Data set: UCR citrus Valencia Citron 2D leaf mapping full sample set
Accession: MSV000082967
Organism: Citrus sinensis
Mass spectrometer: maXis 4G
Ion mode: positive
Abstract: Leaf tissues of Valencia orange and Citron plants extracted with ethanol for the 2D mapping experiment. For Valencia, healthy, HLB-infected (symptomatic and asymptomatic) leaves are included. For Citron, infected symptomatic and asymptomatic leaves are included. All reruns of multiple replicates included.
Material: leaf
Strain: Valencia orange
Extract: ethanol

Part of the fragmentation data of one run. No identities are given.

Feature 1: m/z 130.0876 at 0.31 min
mz,intensity
84.045,7
84.081,29
97.007,4
108.021,7
130.089,100

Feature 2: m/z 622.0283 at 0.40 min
mz,intensity
185.951,6
246.932,6
248.915,6
269.941,10
289.938,7
329.959,7
522.909,6
543.970,6
558.015,9
622.031,100

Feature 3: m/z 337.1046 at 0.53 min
mz,intensity
149.057,10
175.122,9
176.051,10
201.077,9
205.954,11
219.083,11
228.029,11
233.976,9
246.978,9
337.104,100

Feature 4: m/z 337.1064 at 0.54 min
mz,intensity
103.051,7
136.060,11
185.041,9
202.964,8
245.976,8
272.947,10
291.061,9
305.885,9
329.227,9
337.105,100

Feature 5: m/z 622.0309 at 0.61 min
mz,intensity
212.914,7
241.941,11
351.961,10
370.043,6
393.969,6
415.947,6
455.994,7
477.989,8
540.016,13
622.027,100

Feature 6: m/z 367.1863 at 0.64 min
mz,intensity
160.075,7
234.899,4
236.910,5
305.985,5
322.132,11
323.113,4
339.045,4
350.363,4
365.132,7
367.191,100

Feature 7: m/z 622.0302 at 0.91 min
mz,intensity
150.947,7
287.958,6
291.942,8
393.974,14
451.078,6
475.995,8
477.983,9
540.005,10
558.015,8
622.032,100

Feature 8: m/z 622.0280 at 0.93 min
mz,intensity
243.948,6
247.930,5
265.939,8
267.944,7
297.347,6
337.404,5
393.971,5
407.887,5
540.005,17
622.029,100

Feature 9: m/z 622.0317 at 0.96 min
mz,intensity
246.925,8
267.938,7
345.080,8
391.966,8
415.980,14
438.932,10
456.982,8
477.994,8
558.915,9
622.023,100

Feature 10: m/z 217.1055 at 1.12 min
mz,intensity
84.960,7
130.066,7
158.018,7
159.971,5
174.877,7
195.171,11
195.777,4
201.979,11
217.102,100

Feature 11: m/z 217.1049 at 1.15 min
mz,intensity
132.984,7
147.054,6
162.015,7
169.050,7
172.972,13
176.933,6
188.980,4
211.040,5
217.106,100

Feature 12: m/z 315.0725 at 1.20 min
mz,intensity
85.028,6
105.034,100
107.039,7
122.031,7
123.050,8
149.058,14
165.964,6
193.041,11
280.045,6
308.958,6

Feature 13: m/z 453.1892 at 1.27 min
mz,intensity
143.069,9
147.044,14
160.074,24
168.021,9
172.947,10
205.134,10
276.144,9
361.023,12
364.143,9
453.189,100

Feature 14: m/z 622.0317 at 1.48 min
mz,intensity
147.043,6
177.053,19
225.934,9
289.941,10
393.968,10
410.949,7
477.993,8
539.970,9
540.012,14
622.024,100

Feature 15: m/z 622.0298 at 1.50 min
mz,intensity
129.946,10
208.011,13
246.909,16
265.154,12
268.917,15
269.942,16
346.149,12
478.000,18
604.193,10
622.026,100

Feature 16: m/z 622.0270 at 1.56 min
mz,intensity
245.934,5
247.932,4
267.943,4
331.954,10
354.935,4
415.987,4
457.982,4
478.004,5
540.003,6
622.029,100

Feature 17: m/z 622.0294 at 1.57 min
mz,intensity
125.002,6
145.034,17
177.056,8
227.930,10
231.030,6
269.938,9
435.971,8
475.994,13
540.006,6
622.034,100

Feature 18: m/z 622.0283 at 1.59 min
mz,intensity
145.029,6
190.972,6
191.017,6
225.911,5
334.935,7
351.951,7
409.071,9
540.002,25
544.226,7
622.027,100

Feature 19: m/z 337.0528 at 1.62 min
mz,intensity
140.071,13
175.039,10
184.059,11
246.063,7
335.213,15
337.055,100

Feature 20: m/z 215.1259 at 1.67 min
mz,intensity
105.034,10
106.037,4
145.029,4
149.062,3
159.990,3
176.079,3
177.056,18
193.024,3
206.983,7
215.126,100

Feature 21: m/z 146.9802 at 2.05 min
mz,intensity
123.964,100
129.088,5
129.931,5
132.966,5
133.956,21
146.981,31

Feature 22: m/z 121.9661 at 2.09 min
mz,intensity
119.034,17
121.965,100

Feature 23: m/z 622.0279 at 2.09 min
mz,intensity
245.923,15
269.944,11
285.954,11
331.953,12
467.012,12
467.710,10
477.983,12
540.018,10
558.036,13
622.028,100

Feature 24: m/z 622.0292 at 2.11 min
mz,intensity
123.078,9
190.959,8
263.900,5
352.940,6
365.131,11
411.982,12
420.807,5
446.806,7
540.013,9
622.029,100

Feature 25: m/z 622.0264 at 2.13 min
mz,intensity
221.013,9
227.923,16
247.935,9
267.949,13
313.064,11
331.953,14
353.954,11
413.981,12
540.045,9
622.031,100

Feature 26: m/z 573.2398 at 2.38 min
mz,intensity
146.061,8
160.076,9
175.037,16
205.127,8
207.065,37
286.911,6
324.123,9
366.141,7
570.322,19
573.242,100

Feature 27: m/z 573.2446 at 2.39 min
mz,intensity
160.078,12
167.075,9
207.068,12
217.084,9
229.032,7
233.031,6
387.065,7
488.050,11
570.313,42
573.249,100

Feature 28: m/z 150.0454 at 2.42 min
mz,intensity
118.999,29
123.966,26
124.964,24
133.013,100
135.008,22
150.046,25

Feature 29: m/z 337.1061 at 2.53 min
mz,intensity
81.069,9
143.096,8
174.967,8
175.136,9
197.017,11
207.007,8
235.050,8
247.038,10
279.890,8
337.105,100

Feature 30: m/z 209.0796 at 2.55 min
mz,intensity
105.033,12
134.989,9
171.046,6
180.065,9
182.908,6
184.069,7
186.136,8
201.096,9
205.037,8
209.079,100
